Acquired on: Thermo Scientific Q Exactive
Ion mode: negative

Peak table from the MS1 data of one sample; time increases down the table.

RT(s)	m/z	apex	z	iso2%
120	153.869	1.7e5	-	-
120	179.038	5.8e4	-	-
120	178.859	5.3e4	-	-
120	132.946	4.1e4	-	-
120	132.886	7.8e4	-	-
120	119.017	7.2e4	-	-
120	159.905	7.1e4	-	-
120	180.859	6.8e4	-	-
120	168.832	6.0e4	-	-
121	182.930	2.7e5	1	45
121	201.025	2.7e5	1	16
121	125.899	1.6e5	-	-
121	127.897	7.9e4	-	-
121	234.976	4.7e4	-	-
122	125.900	2.2e5	-	-
122	216.981	1.8e5	-	-
122	98.967	1.3e5	-	-
122	173.968	1.2e5	-	-
122	209.949	6.1e4	-	-
122	291.145	5.7e4	-	-
122	277.129	5.3e4	-	-
122	223.020	5.1e4	-	-
122	267.054	4.8e4	-	-
122	303.145	4.2e4	-	-
122	199.964	3.7e4	-	-
122	140.963	1.4e5	-	-
122	253.942	3.8e4	-	-
124	172.098	5.6e4	-	-
124	178.051	2.8e5	-	-
124	164.984	9.9e4	-	-
124	202.026	3.5e4	-	-
125	141.071	1.1e5	-	-
125	208.935	4.0e4	-	-
125	90.019	9.2e4	-	-
129	146.028	3.8e4	-	-
133	147.066	5.1e4	-	-
135	166.018	1.2e5	-	-
136	141.071	3.8e4	-	-
138	208.061	4.4e4	-	-
139	286.968	4.9e4	-	-
139	302.928	4.5e4	-	-
142	242.961	9.2e4	-	-
143	463.988	4.0e4	-	-
144	358.980	4.0e4	-	-
144	353.987	3.7e4	-	-
144	367.243	3.3e4	-	-
144	328.484	2.1e5	-	-
144	330.481	2.1e5	-	-
144	327.486	1.1e5	-	-
144	355.984	1.0e5	-	-
144	169.007	5.2e4	-	-
144	235.006	3.2e4	-	-
145	125.946	2.6e5	-	-
145	74.940	2.3e5	-	-
145	303.980	1.0e5	-	-
145	224.007	6.9e4	-	-
145	357.981	6.5e4	-	-
145	183.999	5.5e4	-	-
145	498.325	5.4e4	-	-
145	176.952	3.9e4	-	-
145	382.486	3.6e4	-	-
145	226.005	3.4e4	-	-
145	411.983	3.3e4	-	-
146	123.949	2.7e5	-	-
146	248.979	1.4e5	-	-
146	108.920	1.3e5	-	-
146	354.986	1.0e5	-	-
146	462.989	9.3e4	-	-
146	246.982	7.8e4	-	-
146	146.967	5.8e4	-	-
146	222.010	4.9e4	-	-
146	241.965	4.8e4	-	-
146	178.950	4.6e4	-	-
146	409.986	4.3e4	-	-
146	500.322	3.8e4	-	-
146	329.483	2.8e5	-	-
146	199.970	1.5e5	-	-
146	301.983	1.2e5	-	-
146	356.983	1.1e5	-	-
146	91.967	8.6e4	-	-
146	118.001	7.8e4	-	-
146	464.986	7.8e4	1	-
146	460.992	6.9e4	-	-
146	299.986	5.3e4	-	-
146	182.002	5.2e4	-	-
146	237.003	4.9e4	-	-
146	198.934	4.8e4	-	-
146	461.991	4.4e4	-	-
146	499.656	4.3e4	-	-
146	497.659	4.2e4	-	-
146	305.977	3.8e4	-	-
146	407.989	3.4e4	-	-
146	349.996	3.3e4	-	-
146	515.992	3.2e4	-	-
147	106.923	1.3e5	-	-
147	331.480	1.1e5	-	-
147	127.944	8.3e4	-	-
147	250.976	7.9e4	-	-
147	110.917	4.5e4	-	-
148	100.040	8.9e4	-	-
148	200.931	6.3e4	-	-
148	498.990	5.0e4	-	-
149	116.004	1.1e5	-	-
149	102.020	1.0e5	-	-
149	171.004	5.5e4	-	-
149	332.478	4.7e4	-	-
149	285.972	3.8e4	-	-
149	148.864	3.5e4	-	-
149	348.997	3.1e4	-	-
150	108.030	1.3e5	-	-
150	146.867	1.1e5	-	-
150	110.899	5.4e4	-	-
151	144.030	2.1e5	-	-
151	96.922	2.3e5	-	-
151	144.870	1.2e5	-	-
151	77.015	9.3e4	-	-
151	158.082	9.2e4	-	-
151	108.902	7.9e4	-	-
151	123.049	5.7e4	-	-
151	162.023	3.3e4	-	-
152	152.002	1.5e5	-	-
152	112.999	1.3e5	-	-
152	139.985	7.1e4	-	-
152	132.954	3.8e4	-	-
152	100.023	3.6e5	-	-
152	144.012	3.1e5	-	-
152	130.957	1.0e5	-	-
152	278.938	7.8e4	-	-
152	144.067	7.7e4	-	-
152	200.961	7.4e4	-	-
152	168.914	6.0e4	-	-
152	138.056	5.1e4	-	-
152	163.988	4.6e4	-	-
152	199.964	4.4e4	-	-
152	170.911	4.3e4	-	-
152	207.994	3.7e4	-	-
153	88.004	3.1e5	-	-
153	252.941	2.8e5	-	-
153	176.961	2.3e5	-	-
153	99.009	2.0e5	-	-
153	197.958	1.7e5	-	-
153	192.958	1.6e5	-	-
153	173.968	1.5e5	-	-
153	160.935	1.4e5	-	-
153	190.037	1.2e5	-	-
153	129.039	7.3e4	-	-
153	199.954	7.3e4	-	-
153	251.945	7.1e4	-	-
153	204.043	6.8e4	-	-
153	200.951	5.6e4	-	-
153	194.956	5.3e4	-	-
153	243.062	4.5e4	-	-
153	234.931	4.5e4	-	-
153	176.981	4.4e4	-	-
153	180.859	4.3e4	-	-
153	76.012	3.8e4	-	-
153	277.941	3.8e4	-	-
153	159.939	3.7e4	-	-
153	326.111	3.6e4	-	-
153	468.217	3.4e4	-	-
154	319.140	2.3e5	1	-
154	130.889	2.3e5	-	-
154	128.892	2.1e5	-	-
154	302.066	1.8e5	-	-
154	254.939	9.4e4	-	-
154	255.822	8.9e4	-	-
154	257.819	8.7e4	-	-
154	304.063	6.1e4	-	-
154	132.946	4.8e4	-	-
154	218.965	3.5e4	-	-
154	355.116	3.3e4	-	-
154	94.965	1.4e5	-	-
154	79.957	1.1e5	-	-
154	258.921	6.4e4	-	-
154	276.931	5.3e4	-	-
154	96.962	4.8e4	-	-
154	194.906	3.7e4	-	-
155	128.999	3.7e5	-	-
155	130.996	2.4e5	-	-
155	164.838	1.7e5	-	-
155	166.836	1.2e5	-	-
155	167.834	5.2e4	-	-
155	132.993	4.5e4	-	-
155	134.008	3.9e4	-	-
155	223.029	3.4e5	-	-
155	322.077	3.2e5	-	-
155	225.026	3.1e5	-	-
155	159.905	1.9e5	-	-
155	279.039	1.9e5	-	-
155	150.056	1.8e5	-	-
155	166.835	1.8e5	-	-
155	330.919	1.7e5	1	41
155	165.837	1.6e5	-	-
155	307.112	1.2e5	-	-
155	122.976	9.4e4	-	-
155	168.832	7.2e4	-	-
155	261.055	6.8e4	-	-
155	281.036	5.7e4	-	-
155	325.107	4.4e4	-	-
155	276.978	3.7e4	-	-
